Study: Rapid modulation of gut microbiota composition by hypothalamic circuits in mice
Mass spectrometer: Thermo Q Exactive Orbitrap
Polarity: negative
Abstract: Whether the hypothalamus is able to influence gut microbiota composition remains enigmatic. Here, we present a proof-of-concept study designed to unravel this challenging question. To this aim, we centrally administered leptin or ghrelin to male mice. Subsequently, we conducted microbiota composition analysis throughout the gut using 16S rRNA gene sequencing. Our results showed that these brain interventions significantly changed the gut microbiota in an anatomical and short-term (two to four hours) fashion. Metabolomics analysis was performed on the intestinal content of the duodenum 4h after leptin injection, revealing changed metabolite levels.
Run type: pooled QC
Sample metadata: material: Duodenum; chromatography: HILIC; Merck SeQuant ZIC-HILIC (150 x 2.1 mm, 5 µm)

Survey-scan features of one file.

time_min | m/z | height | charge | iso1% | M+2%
30.25 | 162.9136 | 3.8e4 | - | - | -
30.25 | 94.0121 | 2.9e4 | - | - | -
30.25 | 172.0987 | 2.8e4 | - | - | -
30.25 | 307.8731 | 2.7e4 | - | - | -
30.25 | 157.8731 | 2.6e4 | - | - | -
30.25 | 177.9141 | 2.6e4 | - | - | -
30.25 | 141.0209 | 2.1e4 | - | - | -
30.30 | 135.9221 | 5.4e5 | - | - | -
30.30 | 147.9713 | 3.7e4 | - | - | -
30.30 | 101.9821 | 3.6e4 | - | - | -
30.30 | 213.9116 | 3.2e4 | - | - | -
30.30 | 185.0232 | 3.2e4 | - | - | -
30.30 | 146.9479 | 2.8e4 | - | - | -
30.30 | 247.9886 | 2.4e4 | - | - | -
30.36 | 132.8691 | 6.3e5 | - | - | -
30.36 | 83.0255 | 4.5e5 | - | - | -
30.36 | 183.0052 | 1.4e5 | - | - | -
30.36 | 112.9911 | 7.6e4 | - | - | -
30.36 | 166.8617 | 5.8e4 | - | - | -
30.36 | 158.9921 | 2.7e4 | - | - | -
30.36 | 780.3224 | 2.5e4 | - | - | -
30.36 | 134.0507 | 2.3e4 | - | - | -
30.41 | 146.9731 | 5.2e4 | - | - | -
30.41 | 313.0985 | 3.6e4 | - | - | -
30.41 | 450.2858 | 2.9e4 | - | - | -
30.41 | 143.0362 | 2.8e4 | - | - | -
30.41 | 156.0318 | 2.5e4 | - | - | -
30.47 | 135.0213 | 4.3e4 | - | - | -
30.47 | 92.0106 | 4.1e4 | - | - | -
30.47 | 134.9771 | 3.2e4 | - | - | -
30.47 | 74.9403 | 2.4e4 | - | - | -
30.52 | 91.0274 | 1.6e5 | - | - | -
30.52 | 169.0882 | 2.1e4 | - | - | -
30.57 | 174.9786 | 2.1e4 | - | - | -
30.63 | 208.8456 | 2.7e4 | - | - | -
30.63 | 132.9476 | 2.7e4 | - | - | -
30.63 | 86.9973 | 2.5e4 | - | - | -
30.63 | 110.9866 | 2.3e4 | - | - | -
30.63 | 146.0219 | 2.3e4 | - | - | -
30.63 | 295.8202 | 1.9e4 | - | - | -
30.68 | 140.9874 | 6.9e4 | - | - | -
30.68 | 219.0150 | 2.6e4 | - | - | -
30.74 | 182.9828 | 4.3e5 | - | - | -
30.74 | 61.9859 | 5.0e4 | - | - | -
30.74 | 226.0652 | 3.3e4 | - | - | -
30.74 | 168.0314 | 2.9e4 | - | - | -
30.74 | 224.0417 | 2.4e4 | - | - | -
30.79 | 92.0106 | 3.6e4 | - | - | -
30.79 | 154.9294 | 2.8e4 | - | - | -
30.79 | 126.9818 | 2.6e4 | - | - | -
30.79 | 157.0518 | 2.4e4 | - | - | -
30.79 | 403.3065 | 2.3e4 | - | - | -
30.79 | 198.9351 | 2.1e4 | - | - | -
30.79 | 132.9886 | 2.0e4 | - | - | -
30.79 | 339.9277 | 1.8e4 | - | - | -
30.79 | 69.9991 | 1.5e4 | - | - | -
30.85 | 125.9301 | 2.8e5 | - | - | -
30.85 | 91.0279 | 1.7e5 | - | - | -
30.85 | 183.0555 | 7.7e4 | - | - | -
30.85 | 137.0004 | 5.2e4 | - | - | -
30.85 | 145.0159 | 2.2e4 | - | - | -
30.85 | 133.9966 | 2.1e4 | - | - | -
30.85 | 62.9925 | 2.0e4 | - | - | -
30.90 | 149.9891 | 4.1e4 | - | - | -
30.90 | 197.0230 | 4.1e4 | - | - | -
30.90 | 137.9679 | 2.4e4 | - | - | -
30.95 | 146.9732 | 5.5e4 | - | - | -
30.95 | 158.9921 | 3.4e4 | - | - | -
30.95 | 266.1507 | 2.0e4 | - | - | -
30.95 | 120.9292 | 2.0e4 | - | - | -
31.01 | 132.9931 | 7.3e5 | - | - | -
31.01 | 83.0255 | 4.2e5 | - | - | -
31.01 | 137.0003 | 6.1e4 | - | - | -
31.01 | 150.0019 | 4.4e4 | - | - | -
31.01 | 145.9248 | 2.2e4 | - | - | -
31.01 | 162.8437 | 2.2e4 | - | - | -
31.06 | 140.0114 | 7.2e4 | - | - | -
31.06 | 135.0212 | 4.8e4 | - | - | -
31.06 | 200.0322 | 3.5e4 | - | - | -
31.06 | 227.0932 | 3.4e4 | - | - | -
31.06 | 148.0295 | 2.5e4 | - | - | -
31.06 | 166.8341 | 2.4e4 | - | - | -
31.12 | 91.0015 | 5.7e5 | - | - | -
31.12 | 202.9298 | 2.9e4 | - | - | -
31.12 | 121.9526 | 2.6e4 | - | - | -
31.12 | 191.1085 | 2.5e4 | - | - | -
31.12 | 112.0054 | 1.9e4 | - | - | -
31.12 | 337.2060 | 1.8e4 | - | - | -
31.12 | 204.0421 | 1.8e4 | - | - | -
31.17 | 104.0363 | 2.5e4 | - | - | -
31.17 | 130.0885 | 2.4e4 | - | - | -
31.17 | 229.9376 | 2.2e4 | - | - | -
31.17 | 125.0257 | 2.1e4 | - | - | -
31.22 | 129.9375 | 3.0e4 | - | - | -
31.22 | 193.9794 | 2.9e4 | - | - | -
31.22 | 199.0381 | 2.7e4 | - | - | -
31.22 | 182.9680 | 2.6e4 | - | - | -
31.22 | 117.0571 | 2.3e4 | - | - | -
31.28 | 132.8691 | 7.9e5 | - | - | -
31.28 | 137.0003 | 5.7e4 | - | - | -
